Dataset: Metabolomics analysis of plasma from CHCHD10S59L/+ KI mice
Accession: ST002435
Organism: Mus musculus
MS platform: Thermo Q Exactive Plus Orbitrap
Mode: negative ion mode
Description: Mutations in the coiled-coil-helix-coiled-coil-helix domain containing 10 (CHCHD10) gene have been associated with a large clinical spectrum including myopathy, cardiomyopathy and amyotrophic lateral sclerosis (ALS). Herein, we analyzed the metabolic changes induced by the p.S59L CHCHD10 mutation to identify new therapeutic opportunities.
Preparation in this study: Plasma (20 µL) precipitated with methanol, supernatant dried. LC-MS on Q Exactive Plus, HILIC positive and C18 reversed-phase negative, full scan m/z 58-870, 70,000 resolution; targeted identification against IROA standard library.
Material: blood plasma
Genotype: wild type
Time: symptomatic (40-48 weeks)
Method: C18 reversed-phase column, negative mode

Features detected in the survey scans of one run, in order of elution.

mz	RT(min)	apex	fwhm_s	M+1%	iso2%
630.819	0.90	8.3e5	2	-	-
233.007	0.90	8.0e5	2	-	-
478.873	0.90	6.0e5	2	-	-
563.771	0.90	5.9e5	2	-	-
390.901	0.90	5.7e5	2	-	-
759.725	0.90	3.7e5	2	-	-
362.018	0.90	3.6e5	1	-	-
661.749	0.90	3.5e5	2	-	-
766.752	0.90	3.4e5	2	-	-
202.996	0.90	3.1e5	3	-	-
332.878	0.90	3.0e5	2	-	-
728.796	0.90	2.7e5	1	-	-
750.778	0.90	2.6e5	1	-	-
744.769	0.90	2.5e5	1	-	-
718.791	0.90	2.3e5	2	-	-
318.060	0.90	2.3e5	2	-	-
579.746	0.90	2.3e5	1	-	-
614.807	0.90	2.2e5	2	-	-
294.928	0.90	2.2e5	2	-	-
88.987	0.90	2.0e5	3	-	-
111.008	0.90	1.9e5	2	-	-
293.864	0.90	1.7e5	2	-	-
180.882	0.90	1.7e5	2	-	-
157.954	0.90	1.5e5	2	-	-
183.015	0.90	1.3e5	2	-	-
247.858	0.90	8.4e5	2	-	-
541.789	0.90	7.3e5	2	-	-
345.835	0.90	5.3e5	2	-	-
176.056	0.90	5.0e5	2	-	-
598.832	0.90	4.9e5	2	-	-
526.835	0.90	4.8e5	2	-	-
296.895	0.90	4.6e5	4	-	-
318.877	0.90	4.5e5	3	-	-
465.794	0.90	4.5e5	2	-	-
372.082	0.90	4.2e5	2	-	-
620.814	0.90	3.3e5	3	-	-
365.940	0.90	2.6e5	4	-	-
348.844	0.90	2.3e5	3	-	-
239.034	0.90	2.3e5	1	-	-
294.920	0.90	2.2e5	1	-	-
170.954	0.90	1.9e5	2	-	-
80.962	0.90	1.8e5	3	-	-
293.993	0.90	1.6e5	5	-	-
283.995	0.90	1.5e5	3	-	-
250.866	0.90	1.5e5	2	-	-
180.899	0.90	1.4e5	2	-	-
418.852	0.90	1.3e5	2	-	-
476.959	0.91	8.3e5	3	-	-
262.987	0.91	4.4e5	1	-	-
574.936	0.91	4.4e5	3	-	-
454.977	0.91	4.0e5	2	-	-
363.846	0.91	3.7e5	2	-	-
145.923	0.91	3.0e5	3	-	-
100.925	0.91	2.9e5	3	-	-
331.996	0.91	2.8e5	2	-	-
142.974	0.91	2.8e5	3	-	-
414.887	0.91	2.3e5	3	-	-
694.896	0.91	2.0e5	2	-	-
261.038	0.91	1.9e5	1	-	-
481.768	0.91	1.8e5	3	-	-
391.970	0.91	1.7e5	4	-	-
601.728	0.91	1.3e5	2	-	-
358.948	0.91	8.0e5	2	-	-
209.066	0.91	7.6e5	2	-	-
381.972	0.91	3.2e5	4	-	-
498.941	0.91	2.6e5	3	-	-
388.959	0.91	2.0e5	2	-	-
612.891	0.91	1.8e5	2	-	-
570.973	0.91	1.7e5	2	-	-
387.011	0.92	6.8e5	4	-	-
102.956	0.92	4.0e5	1	-	-
231.863	0.92	3.8e5	2	-	-
333.004	0.92	3.1e5	2	-	-
225.897	0.92	2.8e5	1	-	-
317.009	0.92	2.4e5	2	-	-
265.825	0.92	2.4e5	2	-	-
596.918	0.92	2.2e5	4	-	-
506.970	0.92	1.9e5	1	-	-
271.071	0.92	1.5e5	2	-	-
316.854	0.92	6.3e5	3	-	-
189.988	0.92	5.9e5	1	-	-
316.982	0.92	5.4e5	1	-	-
394.956	0.92	4.4e5	3	-	-
303.921	0.92	3.0e5	1	-	-
292.073	0.92	2.9e5	1	-	-
268.917	0.92	2.8e5	1	-	-
601.903	0.92	2.7e5	3	-	-
224.978	0.92	2.7e5	2	-	-
328.938	0.92	2.6e5	1	-	-
492.933	0.92	2.5e5	3	-	-
283.835	0.92	2.5e5	3	-	-
318.896	0.92	2.4e5	2	-	-
232.046	0.92	1.9e5	2	-	-
256.877	0.92	1.8e5	1	-	-
332.828	0.92	1.8e5	3	-	-
305.817	0.92	1.8e5	2	-	-
590.910	0.92	1.7e5	4	-	-
233.860	0.92	1.7e5	2	-	-
414.831	0.92	1.6e5	3	-	-
546.020	0.92	1.5e5	1	-	-
